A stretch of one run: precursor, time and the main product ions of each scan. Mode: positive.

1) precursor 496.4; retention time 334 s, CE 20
strong (>30%): 496.3 184.1 104.1
medium (5-30%): 185.1
weak (<5%): 494.3 478.3 86.1

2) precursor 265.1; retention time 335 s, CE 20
strong (>30%): 130.1 91.1 84.0
medium (5-30%): 147.1 136.1 131.1 129.1
weak (<5%): 101.1 83.1

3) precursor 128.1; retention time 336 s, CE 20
strong (>30%): 84.0 83.1

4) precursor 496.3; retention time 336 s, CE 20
strong (>30%): 496.3 184.1 104.1
medium (5-30%): 185.1
weak (<5%): 494.3 478.3

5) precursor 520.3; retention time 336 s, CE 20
strong (>30%): 520.3 184.1 104.1
weak (<5%): 185.1

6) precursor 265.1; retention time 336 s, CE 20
strong (>30%): 130.1 91.1 84.0
medium (5-30%): 147.1 136.1 131.1 129.1 101.1
weak (<5%): 83.1

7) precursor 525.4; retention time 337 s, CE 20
strong (>30%): 525.4 184.1 104.1
medium (5-30%): 523.4 522.4 185.1 105.1
weak (<5%): 506.4 86.1

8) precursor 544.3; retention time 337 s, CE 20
strong (>30%): 544.3 184.1 104.1
medium (5-30%): 542.3
weak (<5%): 528.4 526.3 185.1 105.1 86.1

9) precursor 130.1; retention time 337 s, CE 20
strong (>30%): 84.0

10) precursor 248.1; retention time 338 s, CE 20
strong (>30%): 246.2 84.0

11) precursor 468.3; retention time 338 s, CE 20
strong (>30%): 468.3 184.1 104.1
medium (5-30%): 450.3 412.3
weak (<5%): 430.3 414.3 337.3 285.2 185.1 105.1 86.1

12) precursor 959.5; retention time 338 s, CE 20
strong (>30%): 496.3
medium (5-30%): 497.4 494.3
weak (<5%): 498.4

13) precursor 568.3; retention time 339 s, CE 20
strong (>30%): 568.3 184.1 104.1
medium (5-30%): 550.3 357.3

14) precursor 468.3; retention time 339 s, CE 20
strong (>30%): 468.3 184.1 104.1
medium (5-30%): 450.3 412.3
weak (<5%): 430.3 413.3 337.3 285.3 185.1 105.1 86.1

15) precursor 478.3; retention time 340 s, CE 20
strong (>30%): 478.3 337.3 104.1
medium (5-30%): 460.3 341.3 339.3 338.3 306.3 184.1
weak (<5%): 464.3 462.3 461.3 340.3 216.1 173.0 155.0 86.1 81.1

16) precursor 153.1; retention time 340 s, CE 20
strong (>30%): 153.1
medium (5-30%): 126.1 110.1 108.0 80.1 78.0

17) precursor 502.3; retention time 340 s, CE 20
strong (>30%): 502.3 361.3
medium (5-30%): 500.4 500.3 499.4 484.3 363.3 362.3 330.3 216.1
weak (<5%): 485.3 359.3 287.2 203.2 186.1 184.1 121.1 107.1 104.1 95.1

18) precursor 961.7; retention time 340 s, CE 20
strong (>30%): 496.3
medium (5-30%): 961.7 497.4 494.3
weak (<5%): 498.4

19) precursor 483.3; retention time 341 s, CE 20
strong (>30%): 483.3 466.3 412.3 341.3 184.1 104.1
medium (5-30%): 483.4 481.4 481.3 467.3 464.3 448.3 431.3 430.3 413.3 342.3 340.3 337.3 105.1 86.1
weak (<5%): 480.3 465.3 449.3 421.3 414.3 339.3 185.1

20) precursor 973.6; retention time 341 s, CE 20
strong (>30%): 496.3
medium (5-30%): 973.6 497.4 494.3
weak (<5%): 524.4 522.4 520.3 498.4

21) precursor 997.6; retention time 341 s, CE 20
strong (>30%): 522.4 520.3 496.3
medium (5-30%): 997.6 994.7 993.7 524.4 523.4 521.4 498.4 497.4 494.3
weak (<5%): 995.7 525.4

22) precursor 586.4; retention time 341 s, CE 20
strong (>30%): 357.3
medium (5-30%): 586.4 569.3 551.3 533.3 375.3 358.3 355.3 141.0
weak (<5%): 534.3 373.3 359.3

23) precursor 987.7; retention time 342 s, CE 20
strong (>30%): 987.7 524.4 522.4 520.3 496.3
medium (5-30%): 985.7 599.5 525.4 523.4 521.4 512.3 510.4 509.3 497.4 494.3

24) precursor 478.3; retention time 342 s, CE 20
strong (>30%): 478.3 337.3
medium (5-30%): 462.3 460.3 341.3 339.3 338.3 184.1 104.1
weak (<5%): 476.3 464.3 461.3 417.2 340.3 306.3 216.1 155.0 95.1

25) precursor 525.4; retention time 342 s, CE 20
strong (>30%): 525.4 184.1 104.1
medium (5-30%): 523.4 522.4 506.4 185.1 105.1
weak (<5%): 86.1

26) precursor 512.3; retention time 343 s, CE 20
strong (>30%): 512.3 510.4 184.1 104.1
medium (5-30%): 494.3 185.1
weak (<5%): 509.3 258.1 105.1 86.1

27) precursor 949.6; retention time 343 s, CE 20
strong (>30%): 497.4 496.3
medium (5-30%): 949.6 498.4
weak (<5%): 947.6 520.3 494.3 468.3

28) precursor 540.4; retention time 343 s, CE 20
strong (>30%): 540.4 184.1 104.1
medium (5-30%): 538.4

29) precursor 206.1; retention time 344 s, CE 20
strong (>30%): 130.1

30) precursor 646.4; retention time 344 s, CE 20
strong (>30%): 646.4 629.4 417.3 415.3 399.3 381.3 184.1 133.1 89.1
medium (5-30%): 644.4 611.4 593.4 575.4 400.3

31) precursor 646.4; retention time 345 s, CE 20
strong (>30%): 646.4 630.4 629.4 593.4 453.4 417.3 415.3 399.3 381.3 184.1 89.1
medium (5-30%): 644.4 611.4 575.4 400.3 382.3 133.1

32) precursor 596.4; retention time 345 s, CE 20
strong (>30%): 204.1
medium (5-30%): 596.4 222.1 186.1 184.1 168.1 138.1

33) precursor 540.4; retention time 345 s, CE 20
strong (>30%): 540.4 184.1 104.1
medium (5-30%): 538.4 526.3

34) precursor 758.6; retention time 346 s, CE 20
strong (>30%): 758.6 184.1
medium (5-30%): 89.1
weak (<5%): 756.6 496.3 185.1 147.1 133.1 103.1

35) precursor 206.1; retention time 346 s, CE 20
strong (>30%): 118.1

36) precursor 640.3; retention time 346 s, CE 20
strong (>30%): 640.4 622.3 337.3

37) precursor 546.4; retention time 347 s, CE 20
strong (>30%): 546.4 544.3 184.1 104.1
medium (5-30%): 526.3 185.1 86.1
weak (<5%): 105.1

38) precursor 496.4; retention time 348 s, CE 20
strong (>30%): 496.3 184.1 104.1
medium (5-30%): 185.1
weak (<5%): 494.3 478.3 105.1

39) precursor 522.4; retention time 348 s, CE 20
strong (>30%): 522.4 520.3 184.1 104.1
medium (5-30%): 185.1
weak (<5%): 105.1 86.1

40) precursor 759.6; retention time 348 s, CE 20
strong (>30%): 759.6 184.1
medium (5-30%): 89.1
weak (<5%): 757.6 185.1 133.1

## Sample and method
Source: Homo sapiens
Mass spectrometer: Bruker Impact II QqTOF
Clinical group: decompensated NAFLD-related cirrhosis
Material: serum
Method: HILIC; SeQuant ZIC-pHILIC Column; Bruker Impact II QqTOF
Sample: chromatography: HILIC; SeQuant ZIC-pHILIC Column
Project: Cirrhosis-related metabolomics study
Accession: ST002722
